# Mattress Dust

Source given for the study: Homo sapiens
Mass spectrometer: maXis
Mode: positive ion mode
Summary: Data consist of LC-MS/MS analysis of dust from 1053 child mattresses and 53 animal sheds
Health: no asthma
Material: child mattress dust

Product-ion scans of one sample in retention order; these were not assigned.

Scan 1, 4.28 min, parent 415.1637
153.0221:9
171.0356:8
209.0480:37
227.0586:88
228.0635:8
245.0699:100
246.0740:14
263.0803:49
264.0807:6
415.1614:7

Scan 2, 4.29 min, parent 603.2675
209.0477:4
227.0592:38
228.0638:4
245.0698:58
246.0737:6
263.0804:32
415.1635:100
416.1673:24
417.1669:4
433.1771:4

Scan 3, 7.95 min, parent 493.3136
243.1270:5
419.1778:11
421.1772:5
493.3121:100

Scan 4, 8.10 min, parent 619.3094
499.3607:7
500.3605:3
617.3782:3
619.3093:100

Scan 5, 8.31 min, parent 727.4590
292.2375:5
727.4572:100

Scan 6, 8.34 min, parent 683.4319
597.3268:3
683.4319:100

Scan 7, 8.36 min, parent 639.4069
553.2883:1
639.4077:100

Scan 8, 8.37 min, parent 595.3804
509.2668:2
595.3809:100

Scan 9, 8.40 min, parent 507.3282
171.0646:2
507.3299:100

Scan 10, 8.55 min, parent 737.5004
737.4994:100

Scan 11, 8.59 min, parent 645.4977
133.0859:86
169.1946:20
177.1119:100
178.1159:14
213.2224:23
257.2471:33
301.2725:16
459.2737:14
627.4619:20
628.4648:14

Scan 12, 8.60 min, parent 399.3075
309.2774:10
310.3065:10
399.3062:100

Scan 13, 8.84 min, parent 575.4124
105.0675:3
575.4105:100

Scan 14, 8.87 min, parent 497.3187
133.0840:11
166.0910:10
289.1670:9
333.1831:8
377.2256:9
427.2139:10
497.3196:100

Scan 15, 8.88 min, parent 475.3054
166.0851:7
177.1128:10
282.2773:37
283.2789:9
289.1593:7
377.2304:6
472.7948:7
473.3394:29
475.3042:100

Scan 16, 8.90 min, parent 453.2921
133.0870:11
162.0316:14
453.2910:100

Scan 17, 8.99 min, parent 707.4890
707.4901:100

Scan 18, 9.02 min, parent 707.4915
133.0875:1
707.4908:100

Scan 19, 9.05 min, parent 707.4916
133.0929:3
707.4901:100

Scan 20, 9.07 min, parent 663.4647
661.4171:1
663.4652:100

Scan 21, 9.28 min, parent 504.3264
133.0862:11
144.0751:15
177.1122:7
289.1618:7
333.1882:7
377.2169:6
419.2240:6
501.3486:7
501.8192:8
504.3250:100

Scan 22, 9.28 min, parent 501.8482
133.0856:89
144.0772:100
166.0907:35
177.1120:90
221.1397:30
377.2134:57
378.2106:34
481.2524:38
499.3601:33

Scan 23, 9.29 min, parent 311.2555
311.2549:100

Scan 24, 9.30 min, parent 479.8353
122.0625:38
133.0864:84
144.0738:50
166.0869:28
177.1149:100
289.1581:37
333.1882:38
375.1959:33
377.2105:74

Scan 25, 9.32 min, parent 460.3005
144.0740:6
457.3430:6
460.3000:100

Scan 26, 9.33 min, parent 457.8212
133.0857:100
166.0892:43
177.1117:95
289.1676:48
333.1859:43
377.2205:51

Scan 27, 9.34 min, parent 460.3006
133.0869:14
177.1108:20
457.3412:13
460.2999:100

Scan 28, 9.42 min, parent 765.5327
765.5333:100

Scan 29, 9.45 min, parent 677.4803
677.4809:100

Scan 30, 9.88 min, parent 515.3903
513.3795:5
515.3895:100

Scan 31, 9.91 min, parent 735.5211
133.0847:3
735.5212:100

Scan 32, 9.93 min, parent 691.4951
133.0887:3
691.4956:100

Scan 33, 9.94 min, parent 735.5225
735.5195:100

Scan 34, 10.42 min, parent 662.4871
661.4858:100
662.4908:45
662.5757:3

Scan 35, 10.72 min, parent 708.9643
133.0854:5
144.0783:12
166.0874:4
177.1106:9
333.1890:7
377.2119:4
421.2390:5
708.9612:100

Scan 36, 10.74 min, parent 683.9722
131.0725:29
133.0864:100
144.0768:77
166.0894:55
177.1124:68
210.1112:31
221.1390:37
232.1259:46
377.2110:44
419.2298:29

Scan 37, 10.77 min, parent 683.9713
133.0869:77
144.0753:34
177.1127:100
188.1030:32
377.2110:44

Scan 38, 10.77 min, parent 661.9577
133.0858:50
144.0768:80
166.0925:74
177.1137:100
210.1156:35
221.1413:30
377.2176:29

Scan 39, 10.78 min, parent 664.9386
133.0884:6
144.0768:10
166.0894:6
188.1013:6
377.2152:4
664.9370:100

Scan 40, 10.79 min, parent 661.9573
133.0862:100
144.0762:54
166.0909:41
177.1104:43
188.1022:32
265.1616:18
377.2158:25
419.2346:17
421.2440:24
659.4666:59

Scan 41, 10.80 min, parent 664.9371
133.0857:14
166.0893:5
188.1021:5
377.2029:5
421.2392:7
664.9358:100

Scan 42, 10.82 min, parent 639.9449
133.0856:100
144.0756:36
166.0915:32
177.1113:62
188.1045:29
221.1341:14
311.2927:16
375.1969:16
377.2123:27
427.2955:18

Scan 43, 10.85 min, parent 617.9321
133.0867:69
144.0762:29
166.0892:38
177.1131:64
210.1172:31
221.1381:27
289.1584:28
377.2126:43
569.3048:26
615.4426:100

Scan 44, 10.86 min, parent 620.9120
133.0849:7
144.0774:9
166.0894:5
177.1136:6
377.2206:5
419.2329:5
421.2393:5
620.9108:100

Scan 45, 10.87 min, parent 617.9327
133.0866:100
144.0753:54
166.0889:60
177.1107:55
188.1022:24
210.1219:25
221.1381:30
333.1868:39
377.2190:33
615.4427:48

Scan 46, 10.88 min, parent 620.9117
166.0873:7
177.1136:6
289.1576:6
333.1931:7
421.2343:7
620.9111:100

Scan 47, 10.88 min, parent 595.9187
133.0852:51
144.0764:59
166.0925:43
177.1118:100
188.1019:40
221.1380:30
333.1881:42
377.2144:40
422.2400:36
569.3101:25

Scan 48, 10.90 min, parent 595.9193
133.0855:92
134.0889:16
144.0764:48
166.0895:60
177.1104:100
221.1426:19
421.2441:22
471.3281:22
569.3145:19

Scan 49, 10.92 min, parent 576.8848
177.1105:14
525.2875:9
573.4303:8
576.8856:100

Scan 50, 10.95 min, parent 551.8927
133.0869:100
144.0779:60
166.0903:33
177.1108:63
221.1374:38
309.1844:29
377.2108:31
421.2346:29
525.2814:26

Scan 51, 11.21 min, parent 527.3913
469.3843:9
527.3907:100

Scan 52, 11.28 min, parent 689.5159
689.5149:100
